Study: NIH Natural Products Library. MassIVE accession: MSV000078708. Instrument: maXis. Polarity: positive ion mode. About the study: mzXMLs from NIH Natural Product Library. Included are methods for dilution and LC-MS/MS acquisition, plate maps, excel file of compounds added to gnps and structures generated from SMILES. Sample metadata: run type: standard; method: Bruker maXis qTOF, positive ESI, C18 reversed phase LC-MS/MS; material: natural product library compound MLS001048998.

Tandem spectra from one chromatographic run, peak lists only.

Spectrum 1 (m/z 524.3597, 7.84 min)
524.3635 100
522.5925 37
253.1442 23
216.0994 22
252.8181 20
337.1783 20
309.1524 20
230.9274 18
261.1805 18
284.8190 18
385.1617 17
371.1479 15
184.8878 14
323.1797 14
389.2504 14
328.1325 13
457.2173 10
371.2438 9
479.2618 8
434.9901 8
521.1888 8
381.8877 7

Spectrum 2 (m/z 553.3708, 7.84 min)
551.6368 100
550.6273 63
386.3227 40
123.9625 38
184.9599 37
326.3180 37
252.9985 35
299.3403 35
311.3047 34
551.0803 34
121.0832 32
187.1562 32
267.1324 32
270.2840 32
439.2432 32
505.3804 32
184.8950 31
103.0902 30
275.1615 30
278.8118 29
298.3553 29
490.3266 29

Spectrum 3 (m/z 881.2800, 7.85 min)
471.1072 100
172.1138 70
473.1054 60
472.1060 44
117.0547 25
226.9483 16
474.1137 14
172.0754 13
470.3021 13
172.0519 13
128.1094 12
284.0201 12
374.1523 12
268.0504 12
135.0052 11
286.0315 11
462.8005 11
810.5596 11
708.9526 10
458.3712 10
537.4019 10
336.9151 10

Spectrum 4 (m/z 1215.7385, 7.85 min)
1215.7404 100
260.9456 46
158.9588 35
469.9310 33
569.3618 32
306.8992 32
573.2865 32
301.7641 31
822.6623 30
1199.3284 30
893.6543 29
839.9691 29
333.9516 28
365.1105 28
1067.2471 28
703.5418 27
986.0705 27
607.7914 26
842.7516 26
1200.3212 26
243.9260 25
485.8282 25

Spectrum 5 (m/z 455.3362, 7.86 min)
455.3350 100
184.8951 21
249.0913 18
192.9564 17
321.3217 17
183.9462 17
144.0716 15
158.9602 13
244.3085 12
180.1091 11
393.6645 10
409.3123 10
429.7960 9
243.8670 7
186.8731 5

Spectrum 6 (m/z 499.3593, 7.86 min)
499.3668 100
184.8938 27
239.0640 24
304.1162 23
158.9652 21
231.9325 20
255.1271 20
320.8724 18
320.0244 17
497.3542 16
268.1253 15
107.9661 15
465.2014 14
376.0449 14
460.3504 14
234.1444 13
247.9179 13
185.8895 12
369.1987 9
237.8255 9
283.2156 8
371.2130 8

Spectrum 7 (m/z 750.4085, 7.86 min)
709.3799 100
711.3793 78
710.3898 44
693.3480 26
750.4016 19
184.8881 18
747.5228 16
472.1512 15
144.0815 13
554.4163 13
695.3368 13
274.8907 13
335.2039 13
385.2241 13
449.1628 13
333.0575 12
136.0060 12
263.0073 12
476.1991 12
489.1900 12
748.5220 12
243.1744 12

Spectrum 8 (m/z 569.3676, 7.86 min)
567.3542 100
370.2090 69
132.9893 44
234.8972 35
243.1371 35
307.9286 35
226.9553 34
175.1409 32
181.0559 31
527.2811 31
338.1620 30
401.1513 30
276.8411 29
310.3116 28
386.0409 28
277.1757 27
278.1142 27
217.1011 27
158.9635 26
313.3271 26
382.3622 25
221.1550 24

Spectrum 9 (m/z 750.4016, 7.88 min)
709.3840 100
711.3766 68
710.3879 60
712.3748 44
693.3544 29
387.2101 22
404.2029 18
747.4833 18
264.2032 15
281.1530 15
653.3066 15
420.2281 14
490.3488 14
706.4435 14
226.9525 14
268.9736 14
215.0796 13
454.1755 13
694.3680 13
238.9073 13
487.2030 13
631.4224 13

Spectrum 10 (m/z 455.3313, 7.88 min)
455.3351 100
371.1711 39
453.3318 21
385.2400 21
95.0859 20
189.9795 20
233.0981 19
297.2757 18
347.1886 17
323.2371 16
185.8869 16
325.2907 16
184.8896 13
265.0676 13
303.7071 11
226.2155 9
434.7910 7
344.2060 5
413.2602 5

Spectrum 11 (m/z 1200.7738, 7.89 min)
1200.7782 100
362.9274 30
329.2440 24
220.1796 22
512.8351 22
219.1737 22
436.8602 22
205.0591 21
136.8337 21
242.9263 21
787.7072 21
106.9511 20
216.9224 20
785.3963 19
880.8204 19
926.0234 19
415.1924 18
730.2926 18
226.9560 18
484.2375 18
736.4369 18
657.0221 17

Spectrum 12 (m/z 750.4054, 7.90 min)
709.3799 100
711.3766 45
693.3602 41
712.3860 32
710.3880 32
695.3583 15
748.5070 11
694.3572 11
653.3208 10
747.5016 10
97.0621 9
317.1616 9
664.4290 9
477.3166 9
507.2797 8
218.1995 8
495.2089 8
653.5783 8
194.1805 8
334.0721 8
712.7529 8
315.0526 8

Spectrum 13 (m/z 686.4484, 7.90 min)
686.4542 100
642.9066 23
421.2448 23
421.9150 23
216.9284 21
460.2955 21
446.7960 21
645.3261 21
231.0910 21
194.1639 20
413.2199 20
453.2939 20
404.1031 19
456.8731 19
495.0229 19
503.0748 19
553.0074 19
619.2933 18
622.4175 18
226.9466 18
165.0731 17
329.2225 17

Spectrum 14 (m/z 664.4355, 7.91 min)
664.4349 100
311.2820 27
184.8870 15
661.4547 13
661.4927 13
309.2708 12
283.2693 11
133.0897 11
662.4257 10
158.9679 10
129.9861 9
661.3702 9
260.9878 9
346.8032 9
602.3873 9
149.9650 8
501.4690 8
542.4434 8
264.2712 8
308.8902 8
390.2409 8
660.4601 8

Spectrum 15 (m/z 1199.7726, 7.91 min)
1199.7772 100
119.0899 27
252.8826 23
456.1459 23
812.3522 23
538.4042 22
103.0559 22
226.9570 22
446.9096 22
1009.3819 22
797.0017 21
1034.0648 20
859.1888 20
265.9661 20
573.3063 20
800.0837 20
428.8481 19
550.7678 19
175.0437 18
381.3243 18
1197.9932 18
720.5958 17

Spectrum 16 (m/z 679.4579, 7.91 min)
677.4537 100
679.4570 97
135.0018 73
642.4063 55
369.2872 53
676.4551 49
129.9975 46
660.3829 46
357.1534 43
371.1636 43
618.3888 42
613.3592 41
184.8843 40
607.4095 39
636.2676 39
261.7536 38
495.2606 38
222.9169 37
675.7697 37
308.2924 36
296.9025 35
306.1748 35

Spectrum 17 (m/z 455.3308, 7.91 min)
184.8863 100
132.0547 53
452.1844 52
371.1559 51
386.2331 51
453.3363 50
280.0463 47
216.9255 42
162.9698 39
199.1683 38
408.3189 36
346.3400 33
452.9296 33
455.3318 33
449.1128 32
288.2962 30
385.1738 24
245.7856 22
123.1176 9

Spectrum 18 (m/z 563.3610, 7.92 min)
561.4042 100
179.0723 89
197.0817 81
240.8155 68
301.2151 60
436.3157 56
451.2278 56
389.2312 55
117.8983 54
221.1198 52
348.9972 49
377.1365 49
158.9680 48
182.0833 48
342.1047 48
226.9616 47
502.3877 47
151.0834 46
184.8979 46
391.2127 46
178.9600 45
560.8182 45

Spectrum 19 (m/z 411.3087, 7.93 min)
411.3127 100
149.1350 51
251.1944 48
311.2910 44
371.1511 44
118.0431 40
206.1522 40
224.0476 39
164.0952 38
408.3391 35
372.1690 34
202.0578 33
116.0514 24
371.8082 24
373.1679 19
324.1397 18

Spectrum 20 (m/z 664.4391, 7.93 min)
664.4396 100
311.2990 45
661.3743 37
661.4840 28
268.1649 16
539.5872 16
106.9553 16
296.3027 15
346.7736 15
311.2384 14
330.2562 14
628.4308 13
258.9245 13
647.4565 13
274.1393 13
662.3682 13
175.0490 12
565.6503 12
105.0639 12
283.2655 12
563.8152 12
226.9522 12

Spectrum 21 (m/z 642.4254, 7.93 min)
642.4285 100
283.2639 17
584.3938 13
311.3027 10
228.1325 10
640.9200 10
477.3186 9
284.2610 9
640.3873 9
315.1445 8
317.1652 8
135.0031 8
251.1345 7
129.9521 7
639.2030 7
583.7950 7
274.1426 6
320.1589 6
454.1631 6
569.1395 6
172.1227 6
200.1498 6

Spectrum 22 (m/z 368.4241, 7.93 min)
368.4234 100
227.0996 17
324.3296 16
184.8909 15
238.9229 15
366.3900 15
240.2537 13
311.0067 13
354.2706 13
318.1726 12
296.1965 12
366.2948 11
228.2678 9
110.1068 8
204.2193 5
310.1298 3

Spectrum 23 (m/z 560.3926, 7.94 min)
448.2753 100
151.0785 95
197.0817 75
179.0719 56
184.8879 56
560.3846 51
446.2620 49
336.1411 39
372.1882 39
320.6875 38
557.3124 38
558.3582 37
431.1180 36
484.2729 36
357.1508 35
182.1343 34
321.8148 34
513.5794 34
543.3895 34
147.0473 33
503.3192 33
558.3955 33

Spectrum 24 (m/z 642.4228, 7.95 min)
642.4248 100
283.2660 26
640.4099 15
284.2720 15
477.3147 15
375.2006 11
639.4084 10
122.9895 10
129.9884 10
186.8896 9
226.9525 9
255.1560 9
110.0087 8
445.8709 8
608.3909 8
133.1065 8
640.7435 8
329.2441 8
189.1274 8
286.7101 8
182.9006 7
531.3479 7

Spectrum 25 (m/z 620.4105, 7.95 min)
620.4099 100
618.3342 14
270.2776 9
234.1508 9
313.1725 9
518.3124 9
501.3352 8
617.5659 8
158.9654 8
616.4486 8
549.3207 7
617.8901 7
142.9444 7
279.0247 7
361.9462 7
129.9906 7
578.3783 7
300.8076 6
469.2975 6
617.4376 6
163.1430 6
340.3656 6

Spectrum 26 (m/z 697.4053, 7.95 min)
311.3013 100
423.1423 100
424.1406 54
697.4137 40
367.1217 36
129.9906 36
193.0893 35
655.3129 33
398.2351 32
217.0486 31
415.2817 31
337.8587 30
354.3267 30
167.0711 30
232.0783 30
387.1292 29
423.1914 29
153.0517 27
286.1711 27
316.0991 27
357.2361 27
148.9746 26

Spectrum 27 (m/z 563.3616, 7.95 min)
173.0744 100
561.3974 87
560.3752 86
560.4147 78
266.8854 62
281.2833 60
151.0798 58
392.2525 58
473.9569 58
548.0154 57
107.0850 55
184.8956 55
375.4281 55
552.7687 55
161.0651 52
199.0952 52
250.1639 52
291.1588 52
311.2804 51
197.0868 49
216.0616 49
503.3426 49

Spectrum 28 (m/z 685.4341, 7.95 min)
685.4263 100
125.0998 32
683.4562 32
638.7249 31
133.0813 29
682.5226 27
457.2773 26
129.9884 25
298.8466 25
311.3260 25
262.1433 24
305.9972 24
329.1358 23
330.2489 23
283.2684 23
499.3453 23
606.9092 23
683.6119 22
281.0530 22
282.2787 20
298.0627 20
620.9089 20

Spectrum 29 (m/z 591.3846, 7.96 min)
591.3867 100
182.9679 39
588.4374 39
517.3523 35
571.2494 35
500.5958 33
131.0138 32
325.1724 32
184.9114 31
184.8897 30
589.4347 30
281.2974 29
587.4167 29
251.0556 28
481.2641 28
491.3102 28
341.2327 27
282.2722 26
372.1650 26
545.3489 26
589.5845 26
362.1658 25

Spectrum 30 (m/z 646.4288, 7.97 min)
646.4308 100
586.4137 86
642.9250 79
223.1009 63
644.4124 62
262.1422 58
477.3268 50
161.0606 45
587.3971 43
474.2799 41
181.0991 40
244.1317 38
133.0676 35
414.2649 35
302.1417 32
175.0781 31
191.2162 31
205.0855 31
216.0705 31
534.3151 31
102.9005 30
269.8755 30
